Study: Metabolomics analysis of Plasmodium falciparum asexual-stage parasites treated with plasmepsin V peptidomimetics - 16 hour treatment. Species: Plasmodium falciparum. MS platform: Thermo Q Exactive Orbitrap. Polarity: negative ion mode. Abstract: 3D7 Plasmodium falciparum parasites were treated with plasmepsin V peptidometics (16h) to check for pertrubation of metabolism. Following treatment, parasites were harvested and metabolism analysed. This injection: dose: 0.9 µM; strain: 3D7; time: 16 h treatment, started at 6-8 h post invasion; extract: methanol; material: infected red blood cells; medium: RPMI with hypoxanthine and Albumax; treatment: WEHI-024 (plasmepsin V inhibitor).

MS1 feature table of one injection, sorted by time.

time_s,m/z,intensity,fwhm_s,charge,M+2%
554,724.773,9.7e4,13,-,-
554,666.282,9.7e4,6,-,-
554,780.759,9.4e4,8,-,-
554,122.000,5.5e4,13,-,-
555,707.771,1.2e5,18,-,-
555,188.962,1.2e5,26,-,-
555,747.791,8.4e4,22,-,-
556,371.219,8.5e4,4,-,-
556,705.799,7.9e4,8,-,-
556,227.202,6.8e4,5,-,-
557,732.094,2.2e5,6,-,-
557,188.972,1.0e5,16,-,-
557,122.954,9.2e4,15,-,-
557,228.975,8.0e4,9,-,-
558,736.798,9.2e4,16,-,-
558,1056.653,8.3e4,27,-,-
558,100.974,8.2e4,8,-,-
559,473.859,1.0e5,13,-,-
559,167.058,8.6e4,6,-,-
560,188.911,1.1e5,9,-,-
560,224.166,1.1e5,4,-,-
560,875.684,7.2e4,12,-,-
561,760.755,1.3e5,15,-,-
561,289.141,1.0e5,13,-,-
561,833.746,9.1e4,11,-,-
561,228.894,8.3e4,9,-,-
561,661.451,7.6e4,7,-,-
561,420.879,6.2e4,6,-,-
561,269.928,5.9e4,9,-,-
561,163.994,5.9e4,9,-,-
562,749.764,1.0e5,12,-,-
562,122.983,8.8e4,10,-,-
564,972.685,6.0e4,6,-,-
565,537.832,1.3e5,7,-,-
565,811.761,7.4e4,14,-,-
566,116.934,9.4e4,29,-,-
566,895.370,8.6e4,9,-,-
566,160.062,7.2e4,6,-,-
566,272.019,7.0e4,10,-,-
567,122.958,1.3e5,14,-,-
567,105.936,1.1e5,21,-,-
567,100.979,1.1e5,11,-,-
567,719.264,9.5e4,8,-,-
567,560.317,7.7e4,12,2,-
567,206.930,7.1e4,9,-,-
567,878.212,6.4e4,19,-,-
567,652.818,6.1e4,4,-,-
567,115.076,5.5e4,17,-,-
568,898.212,8.7e4,8,-,-
570,772.247,8.2e4,18,-,-
570,267.066,7.7e4,12,-,-
571,212.075,6.8e4,7,-,-
571,316.045,6.5e4,14,-,-
572,290.029,1.0e5,14,-,-
572,188.911,1.0e5,4,-,-
572,515.851,7.7e4,5,-,-
572,806.812,7.2e4,13,-,-
574,663.808,1.5e5,4,-,-
574,1003.670,1.0e5,19,-,-
574,217.083,8.3e4,9,-,-
575,652.790,1.3e5,19,-,-
575,754.086,1.0e5,9,-,-
575,826.733,7.3e4,4,-,-
576,235.170,8.2e4,9,-,-
576,150.056,7.1e4,9,-,-
576,705.797,5.5e4,9,-,-
577,621.816,1.1e5,5,-,-
577,753.831,7.7e4,9,-,-
577,415.993,7.4e4,15,-,-
577,864.724,6.0e4,9,-,-
578,489.418,6.0e4,5,-,-
578,233.103,5.3e4,9,-,-
579,188.911,1.1e5,8,-,-
579,122.958,9.4e4,20,-,-
579,122.952,9.1e4,10,-,-
579,122.977,9.0e4,14,-,-
579,700.848,7.5e4,11,-,-
579,288.047,6.8e4,9,-,-
579,100.993,6.7e4,12,-,-
580,488.917,2.1e5,17,-,-
580,188.968,1.6e5,8,-,-
580,122.984,1.3e5,7,-,-
580,228.969,1.1e5,7,-,-
580,100.997,1.1e5,6,-,-
580,90.028,8.4e4,11,-,-
580,488.309,6.8e4,8,-,-
581,377.135,2.0e5,12,-,-
581,481.965,9.4e4,13,-,-
581,119.050,8.4e4,5,-,-
581,654.156,5.7e4,12,-,-
581,783.466,5.5e4,18,-,-
581,800.773,5.2e4,18,-,-
582,147.045,9.3e4,11,-,-
582,376.001,6.7e4,10,-,-
583,204.064,3.0e5,17,1,-
583,122.977,8.9e4,11,-,-
583,521.957,8.0e4,10,-,-
583,875.685,6.0e4,25,-,-
583,627.923,5.8e4,7,-,-
584,415.183,3.2e5,16,-,-
584,248.054,2.3e5,14,-,-
584,526.837,1.1e5,8,-,-
584,310.029,8.5e4,10,-,-
585,633.177,1.1e5,16,-,-
585,569.165,5.9e4,30,-,-
586,587.930,7.5e4,14,-,-
587,649.816,8.2e4,8,-,-
587,168.050,7.1e4,13,-,-
588,490.869,2.1e5,13,-,-
588,722.797,6.7e4,9,-,-
588,352.421,8.7e4,8,-,-
588,373.914,8.3e4,5,-,-
588,188.906,7.0e4,11,-,-
588,702.798,6.1e4,13,-,-
589,346.960,2.5e5,12,-,-
590,303.973,1.4e5,17,-,-
590,386.952,1.2e5,13,-,-
590,525.936,1.1e5,19,-,-
590,332.425,9.1e4,10,-,-
590,426.896,8.1e4,7,-,-
590,792.802,7.2e4,7,-,-
590,596.834,7.2e4,11,-,-
590,562.955,6.5e4,7,-,-
590,458.943,6.4e4,8,-,-
591,315.960,3.3e5,10,2,-
591,135.051,1.6e5,7,-,-
591,263.981,1.5e5,12,-,-
591,452.924,1.3e5,13,-,-
591,494.903,1.3e5,9,-,-
591,135.016,1.2e5,6,-,-
591,527.888,1.1e5,6,-,-
591,135.016,1.0e5,10,-,-
591,299.438,1.0e5,14,-,-
591,514.897,9.5e4,6,-,-
591,385.406,8.2e4,7,-,-
591,438.389,7.2e4,16,-,-
592,421.924,2.8e5,9,2,-
592,388.938,2.5e5,8,-,-
592,175.024,1.9e5,10,-,-
592,587.368,1.7e5,11,1,-
592,430.942,1.4e5,12,-,-
592,158.010,1.3e5,13,-,-
592,223.964,1.2e5,6,-,-
592,686.836,9.8e4,10,-,-
592,558.890,9.0e4,7,-,-
592,404.009,8.5e4,9,-,-
592,245.955,7.7e4,11,-,-
592,457.885,7.4e4,5,-,-
592,548.944,6.8e4,7,-,-
592,536.906,6.5e4,4,-,-
593,240.996,3.5e5,12,-,-
593,335.956,3.1e5,9,-,-
593,377.008,2.9e5,10,-,-
593,134.023,2.6e5,13,-,-
593,580.871,2.5e5,14,-,-
593,282.974,1.6e5,10,-,-
593,441.920,1.5e5,11,-,-
593,509.973,1.1e5,11,-,-
593,92.025,1.0e5,9,-,-
593,425.957,9.3e4,6,-,-
593,372.975,8.4e4,6,-,-
594,136.028,3.2e5,14,-,-
594,442.980,3.0e5,9,-,-
594,373.130,1.8e5,12,-,-
594,523.058,1.7e5,8,-,-
594,482.972,1.2e5,8,-,-
594,405.961,1.1e5,8,-,-
594,456.991,1.1e5,7,-,-
594,651.005,9.8e4,7,-,-
594,424.005,8.0e4,8,-,-
594,553.132,7.2e4,6,-,-
595,419.972,2.9e5,12,-,-
595,545.040,1.9e5,12,-,-
595,237.045,1.2e5,10,-,-
595,607.040,7.7e4,14,-,-
595,369.444,6.4e4,7,-,-
596,479.068,2.1e5,12,-,-
596,472.954,2.1e5,8,2,-
596,629.024,1.2e5,7,-,-
596,461.964,9.8e4,9,-,-
596,219.078,9.0e4,6,-,-
597,492.950,1.8e5,12,-,-
597,135.045,8.9e4,9,-,-
597,256.236,7.9e4,9,-,-
597,239.140,6.4e4,12,-,-
598,366.990,1.0e5,7,-,-
598,100.997,9.7e4,14,-,-
598,188.922,9.5e4,6,-,-
598,122.958,6.5e4,6,-,-
599,254.067,9.8e4,11,-,-
600,439.969,8.6e4,17,-,-
600,235.170,7.5e4,6,-,-
601,348.388,7.2e4,11,-,-
602,1014.673,1.1e5,8,-,-
603,237.040,1.7e5,14,-,-
603,335.900,1.0e5,16,-,-
603,93.973,8.9e4,5,-,-
603,1036.654,7.1e4,15,-,-
604,455.932,3.1e5,23,-,-
604,435.935,1.9e5,16,-,-
